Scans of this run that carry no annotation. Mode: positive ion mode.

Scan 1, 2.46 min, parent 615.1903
279.0914(6), 301.0722(17), 302.0753(4), 337.1039(100), 338.1059(11), 339.2812(5)

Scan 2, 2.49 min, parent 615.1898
301.0729(18), 337.1050(100), 338.1056(16), 339.2892(5), 371.0612(9), 373.0623(4)

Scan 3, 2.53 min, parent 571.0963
226.0237(5), 293.0125(17), 301.0716(100), 302.0734(14), 303.0704(6)

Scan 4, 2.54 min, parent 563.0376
156.0106(10), 293.0122(100), 294.0159(11), 295.0074(9), 311.0247(10), 363.0090(5)

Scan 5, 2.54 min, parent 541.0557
108.0447(11), 156.0108(100), 157.0132(6), 271.0307(62), 272.0340(7)

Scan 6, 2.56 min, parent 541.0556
108.0445(12), 156.0104(100), 157.0137(6), 271.0305(58), 272.0332(8)

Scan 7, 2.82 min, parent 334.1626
135.1170(9), 149.0590(74), 149.0843(11), 150.0657(11), 201.1139(100), 228.1010(8), 229.1074(45), 230.1142(13), 256.0986(25), 275.1490(17), 302.1326(10), 306.1318(8), 332.2124(11), 334.1586(9)

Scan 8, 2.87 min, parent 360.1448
159.1157(6), 163.0714(6), 172.9514(5), 184.9762(5), 210.0500(7), 210.0950(8), 238.0846(100), 239.0897(7), 284.0743(5), 284.1291(25), 323.2363(5), 331.2169(15), 332.2141(8), 341.2357(6)

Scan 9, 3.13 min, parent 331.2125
95.0895(7), 105.0346(33), 110.0684(7), 131.0725(7), 140.1460(7), 149.0584(100), 150.0605(11), 295.1866(14), 296.1840(9), 313.2015(14), 313.3339(6), 314.2085(9), 329.1968(10), 331.2157(42)

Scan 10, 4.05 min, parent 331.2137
105.0336(26), 106.0365(8), 127.0977(7), 149.0590(57), 150.0618(9), 189.0820(11), 207.0561(6), 215.0233(7), 260.0474(6), 295.1955(17), 313.2071(18), 314.2025(10), 329.1939(8), 331.2119(100)

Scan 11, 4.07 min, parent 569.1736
186.0353(11), 195.0897(10), 196.0970(10), 212.0994(10), 279.0993(16), 291.0895(100), 292.0924(21), 295.1841(12), 313.1994(11), 318.1654(15), 331.2122(23), 349.2317(9), 398.1291(64), 399.1253(22)

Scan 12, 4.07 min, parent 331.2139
105.0359(17), 106.0332(6), 128.0597(7), 147.0530(8), 149.0595(60), 150.0632(24), 154.0193(8), 188.1086(6), 293.1838(9), 295.1960(14), 296.1985(7), 313.1999(26), 329.2068(14), 331.2093(100)

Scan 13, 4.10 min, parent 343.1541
105.0376(14), 112.0536(9), 151.0061(7), 163.0730(12), 207.0616(8), 215.0842(7), 233.0712(7), 257.0689(9), 274.0665(7), 298.0696(95), 299.0727(13), 316.0804(100), 317.0941(9), 341.2578(12)

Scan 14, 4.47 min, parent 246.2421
106.0884(7), 113.9430(5), 137.0511(7), 174.1150(5), 185.2074(6), 189.0338(5), 192.0255(6), 193.0956(6), 202.2168(11), 214.9343(5), 223.0858(6), 228.2324(13), 229.2425(7), 246.2406(100)

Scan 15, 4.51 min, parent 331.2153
105.0352(18), 149.0603(22), 150.0602(7), 213.0818(5), 259.2030(6), 284.0898(100), 285.0957(15), 295.1924(15), 296.1971(6), 302.1035(27), 303.1084(11), 313.2053(10), 329.1901(16), 331.2129(72)

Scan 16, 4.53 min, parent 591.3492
233.1316(21), 278.1891(100), 279.1926(22)

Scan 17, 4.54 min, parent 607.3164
84.0829(4), 117.0719(5), 135.0042(5), 171.9887(5), 191.0856(7), 233.1310(41), 234.1333(8), 278.1908(100), 279.1947(19), 284.1019(4), 302.0766(5), 331.2093(5), 416.1413(5)

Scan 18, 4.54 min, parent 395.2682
111.1192(6), 118.0866(100), 119.0870(9), 120.0923(7), 181.0464(6), 218.9333(5), 224.9250(6), 233.1308(14), 235.0550(5), 259.9070(6), 278.1854(19), 309.1156(5), 333.2125(6), 341.2343(5)

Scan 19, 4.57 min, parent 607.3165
105.0681(9), 153.0895(10), 159.0716(9), 191.0822(10), 233.1299(25), 234.1390(11), 278.1888(100), 279.1926(27), 339.2215(9), 347.1922(8), 349.2508(9), 390.0429(9), 519.3137(8), 525.2657(8)

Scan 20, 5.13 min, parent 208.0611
102.0523(4), 156.0804(9), 157.0807(5), 184.1117(100), 184.1497(5), 185.1135(13), 196.1176(5)

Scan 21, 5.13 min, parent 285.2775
184.1102(20), 212.1052(33), 268.0962(100), 269.0969(15)

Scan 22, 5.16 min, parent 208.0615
116.9605(10), 121.0269(11), 156.0330(8), 173.0443(9), 184.1098(100), 185.1151(18)

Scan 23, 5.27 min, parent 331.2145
105.0338(33), 149.0620(44), 150.0589(7), 178.0435(8), 199.0599(6), 203.9872(6), 217.0948(7), 249.0607(7), 273.1704(7), 295.1917(17), 313.2037(22), 329.1913(7), 329.2340(6), 331.2122(100)

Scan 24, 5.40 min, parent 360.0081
174.0888(23), 200.0685(25), 204.1040(100), 205.1060(41), 222.1102(39), 228.0624(60), 230.0763(42), 246.1120(93), 260.0943(27), 274.1062(56), 302.1348(28), 306.1304(62), 323.2220(25), 334.1266(35)

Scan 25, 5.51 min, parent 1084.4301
120.0788(10), 136.0740(10), 204.0822(14), 242.1477(7), 268.0935(12), 286.1046(12), 336.1204(100), 337.1207(36), 637.7741(7), 664.8657(6), 699.6880(6), 763.8142(7), 900.4206(8), 1067.3494(7)

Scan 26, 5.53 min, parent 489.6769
268.0960(52), 269.0994(8), 286.1064(8), 305.0802(15), 314.0852(34), 319.0954(34), 328.1006(58), 329.1034(6), 333.1107(75), 334.1040(9), 342.1161(100), 343.1181(10), 388.1057(11), 489.6761(8)

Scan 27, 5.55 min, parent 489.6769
268.0956(54), 269.0998(8), 286.1062(9), 305.0795(16), 314.0850(33), 316.0841(5), 319.0952(32), 328.1005(56), 333.1107(72), 334.1044(9), 342.1160(100), 343.1194(8), 388.1057(11), 489.6765(9)

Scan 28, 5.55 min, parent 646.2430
268.0958(41), 269.0991(7), 286.1066(6), 314.1376(7), 328.1008(5), 333.1111(17), 336.1195(100), 337.1229(7), 342.1165(27), 489.6768(12), 490.1783(7)

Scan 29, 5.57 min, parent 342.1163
184.1099(9), 212.1056(15), 240.0681(7), 258.0807(8), 268.0959(100), 269.0998(13), 276.0895(10), 280.0634(7), 286.1055(23), 294.0998(19), 298.0750(14), 314.0847(10), 316.0839(21), 334.0949(35)

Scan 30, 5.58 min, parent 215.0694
105.0366(8), 129.9226(5), 144.0779(7), 153.0448(5), 162.0937(30), 168.0833(7), 171.0654(5), 173.0795(7), 184.1109(98), 185.1148(17), 188.1062(6), 190.1239(5), 212.1058(100), 213.1077(21)

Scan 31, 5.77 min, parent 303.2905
88.0757(12), 149.0594(10), 174.0654(14), 177.1370(13), 185.1120(16), 197.0487(10), 210.9265(12), 217.1170(9), 237.0922(10), 249.1464(12), 267.1534(15), 284.1507(9), 284.2954(100), 286.9045(14)

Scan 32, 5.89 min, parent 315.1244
105.0325(17), 106.0364(7), 117.0745(8), 149.0570(48), 184.1146(22), 212.1066(39), 216.1474(6), 225.0738(8), 259.1169(8), 268.0981(100), 269.0992(13), 286.1094(20), 287.1091(7), 313.2004(11)

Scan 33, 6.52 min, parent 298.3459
84.9600(2), 129.0217(2), 129.0721(2), 156.1774(2), 158.1910(18), 159.0795(2), 175.1117(2), 184.2048(2), 186.2194(26), 229.1208(2), 229.9087(2), 234.0760(2), 276.8738(2), 298.3444(100)

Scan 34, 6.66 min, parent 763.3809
105.0713(9), 146.9823(9), 211.1134(5), 281.2432(5), 299.1660(5), 321.1439(17), 366.1524(5), 421.2301(100), 422.2393(28), 450.7818(8), 546.2781(7), 553.7268(5), 565.6780(5), 665.7344(5)

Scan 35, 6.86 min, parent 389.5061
149.0198(15), 167.0504(8), 207.0326(20), 223.0605(42), 225.0415(100), 226.0450(7), 227.0196(6), 227.0425(14), 281.0512(27), 299.0639(37), 300.0582(11), 305.9691(5), 331.2136(12), 387.2696(9)

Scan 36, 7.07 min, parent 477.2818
153.0972(6), 177.1232(5), 193.0023(5), 197.0855(8), 251.0602(6), 259.1024(6), 262.9872(5), 325.1466(5), 358.9605(5), 359.2423(7), 391.1703(5), 419.2709(11), 475.2212(5), 477.2781(100)

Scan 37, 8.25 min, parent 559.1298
225.0590(14), 226.0634(5), 227.0410(12), 285.0043(8), 300.0645(11), 301.0579(13), 301.2103(7), 302.0607(5), 303.0574(6), 356.0675(6), 357.0651(16), 358.0693(10), 376.0836(5), 559.1317(100)

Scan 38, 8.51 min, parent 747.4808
108.0631(5), 123.1166(4), 150.1444(5), 178.1121(5), 267.2146(5), 287.1198(11), 385.2344(100), 386.2351(33), 403.2439(5), 462.3613(7), 509.8363(5), 604.5472(6), 685.5935(5), 707.4214(4)

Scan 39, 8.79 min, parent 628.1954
223.0612(52), 225.0421(28), 281.0496(11), 285.0108(30), 299.0606(54), 300.0627(13), 301.0565(12), 355.0688(100), 356.0691(31), 357.0681(17), 359.0271(28), 371.1032(13), 373.0794(12), 429.0915(11)

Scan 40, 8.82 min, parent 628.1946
167.0561(15), 223.0639(49), 225.0435(38), 266.9986(17), 285.0086(52), 299.0614(84), 300.0608(18), 303.0217(17), 355.0690(100), 356.0693(39), 357.0674(20), 359.0262(32), 371.1000(19), 373.0826(13)

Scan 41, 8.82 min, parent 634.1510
223.0634(10), 225.0421(11), 226.0438(5), 287.0098(5), 299.0642(15), 300.0643(7), 301.0580(12), 302.0567(6), 355.0680(7), 356.0679(10), 357.0705(13), 358.0704(11), 359.0584(5), 634.1509(100)

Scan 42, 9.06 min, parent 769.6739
180.9806(12), 194.9956(11), 197.0123(31), 213.0045(41), 214.9804(14), 228.9996(25), 231.0105(30), 233.9991(19), 247.0121(52), 248.0148(18), 267.0867(9), 339.2854(8), 435.2695(22), 769.6733(100)

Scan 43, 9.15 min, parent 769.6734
164.9808(13), 198.0101(9), 213.0082(9), 214.9891(10), 217.0064(8), 228.9993(23), 229.9989(8), 230.9988(9), 232.9962(17), 247.0104(31), 249.0001(12), 435.2696(9), 436.2640(8), 769.6761(100)

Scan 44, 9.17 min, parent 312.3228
126.0543(7), 130.1212(7), 147.0693(6), 148.1106(7), 149.0588(7), 187.1133(7), 199.1399(7), 201.1641(6), 212.0915(6), 225.0374(7), 237.8852(8), 267.1445(5), 268.0935(16), 312.3260(100)

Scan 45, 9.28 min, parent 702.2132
167.0537(14), 223.0631(53), 225.0419(19), 285.0099(29), 299.0606(63), 341.0178(16), 355.0692(100), 356.0701(36), 357.0658(14), 359.0277(48), 360.0266(17), 371.1022(18), 373.0828(14), 429.0886(22)

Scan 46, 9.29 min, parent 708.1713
223.0618(6), 225.0461(7), 227.0385(5), 287.0111(5), 299.0640(5), 300.0606(5), 301.0596(10), 355.0695(9), 356.0689(7), 357.0677(20), 358.0683(9), 360.0266(7), 361.0312(8), 708.1674(100)

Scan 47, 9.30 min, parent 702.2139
167.0549(15), 223.0636(56), 225.0411(32), 285.0081(29), 299.0608(55), 303.0189(15), 341.0198(17), 355.0692(100), 356.0705(33), 357.0689(20), 359.0261(62), 360.0258(18), 371.1009(17), 429.0867(21)

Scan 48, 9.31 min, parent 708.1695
225.0601(6), 285.0086(7), 287.0069(9), 299.0638(11), 301.0561(10), 304.0130(6), 356.0609(10), 357.0672(20), 358.0675(12), 359.0662(7), 361.0206(5), 429.0803(6), 447.1128(5), 708.1706(100)

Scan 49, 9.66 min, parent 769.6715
179.0005(11), 194.9986(8), 197.0109(13), 199.0010(8), 213.0080(27), 214.9871(16), 215.0180(7), 217.0002(20), 218.9963(7), 228.9987(40), 231.0108(9), 232.9957(30), 247.0117(27), 769.6763(100)

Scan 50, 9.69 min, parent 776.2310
223.0629(36), 225.0426(14), 281.0515(12), 285.0086(22), 299.0612(44), 300.0607(15), 355.0690(100), 356.0703(29), 357.0667(19), 359.0279(42), 360.0290(14), 371.1001(27), 373.0826(12), 429.0880(23)

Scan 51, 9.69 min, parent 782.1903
223.0625(13), 225.0573(11), 287.0070(10), 299.0632(17), 300.0617(11), 301.0587(19), 302.0580(11), 355.0675(22), 356.0702(23), 357.0671(40), 358.0680(15), 361.0271(17), 362.0275(11), 782.1866(100)

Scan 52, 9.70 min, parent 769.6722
195.0003(13), 197.0094(35), 198.0143(13), 198.9912(20), 213.0072(35), 216.9994(19), 229.0010(27), 231.0162(30), 232.9982(23), 247.0103(52), 249.0013(12), 267.0909(24), 281.1057(12), 769.6761(100)

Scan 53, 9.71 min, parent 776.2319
167.0554(12), 223.0636(31), 225.0429(18), 285.0085(23), 299.0621(46), 300.0596(12), 355.0698(100), 356.0693(21), 357.0671(17), 359.0268(37), 360.0280(13), 371.0987(18), 373.0809(13), 429.0900(23)

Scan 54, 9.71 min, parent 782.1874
167.0531(13), 287.0071(13), 299.0615(22), 302.0545(26), 355.0677(34), 356.0673(17), 357.0686(43), 359.0296(15), 359.0591(14), 360.0299(15), 361.0307(19), 373.0944(15), 430.0870(16), 782.1837(100)

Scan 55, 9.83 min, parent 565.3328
198.1792(5), 217.0561(4), 281.2945(8), 282.2827(9), 283.2777(8), 299.3239(5), 300.3024(5), 310.3099(37), 328.3517(7), 340.1617(4), 342.7892(5), 423.1624(4), 562.4221(4), 565.3345(100)

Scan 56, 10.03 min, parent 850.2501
223.0658(17), 225.0435(15), 285.0072(17), 299.0622(57), 341.0152(16), 355.0693(100), 356.0703(31), 357.0695(17), 359.0272(30), 360.0318(15), 371.0991(37), 372.1006(14), 373.0830(18), 429.0883(28)

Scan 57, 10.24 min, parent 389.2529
147.0446(5), 149.0277(8), 161.0634(5), 180.8766(5), 184.8882(5), 235.1155(5), 299.0528(5), 329.1497(5), 341.2368(5), 386.2937(5), 387.2355(28), 387.2737(18), 389.2507(100)

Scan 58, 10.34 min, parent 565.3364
199.0517(6), 211.0922(7), 282.2826(20), 283.2840(15), 299.3079(10), 301.1229(6), 310.3086(39), 311.3097(9), 327.3341(11), 365.1359(6), 433.1081(6), 507.3278(8), 563.3880(8), 565.3354(100)

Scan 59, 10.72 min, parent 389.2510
138.0523(4), 163.0538(5), 387.2368(35), 387.2723(19), 389.2528(100)

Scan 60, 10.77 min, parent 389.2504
135.0836(5), 207.0298(4), 207.1103(6), 273.1341(5), 283.1544(4), 303.1430(5), 387.2380(35), 389.2486(100)

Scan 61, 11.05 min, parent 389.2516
223.0677(5), 304.0200(4), 334.2247(4), 342.0497(4), 387.2342(34), 389.2490(100)

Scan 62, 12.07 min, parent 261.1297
79.0520(7), 133.0780(14), 137.0626(8), 162.1286(9), 174.0137(8), 174.0974(8), 176.1244(8), 184.1090(7), 185.1031(11), 201.1022(10), 218.1002(10), 220.1667(11), 248.1443(8), 261.1309(100)

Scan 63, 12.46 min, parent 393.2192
174.9872(10), 257.0824(12), 307.1348(46), 309.1460(33), 310.1499(14), 311.1646(42), 325.1459(64), 327.1623(100), 328.1607(13), 329.1770(37), 345.1940(13), 347.1855(89), 348.1906(27), 365.1960(37)

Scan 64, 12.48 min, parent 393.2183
257.0880(17), 305.1208(19), 307.1337(36), 308.1352(15), 309.1473(22), 311.1650(40), 325.1417(36), 326.1525(15), 327.1601(95), 328.1638(24), 329.1744(72), 330.1810(17), 347.1863(100), 365.1990(56)

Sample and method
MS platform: impact
Sample: run type: standard; material: standard mix (sulfamethazine, sulfadimethoxine); method: C18 RP-UHPLC, Bruker Maxis Impact, positive ESI
Data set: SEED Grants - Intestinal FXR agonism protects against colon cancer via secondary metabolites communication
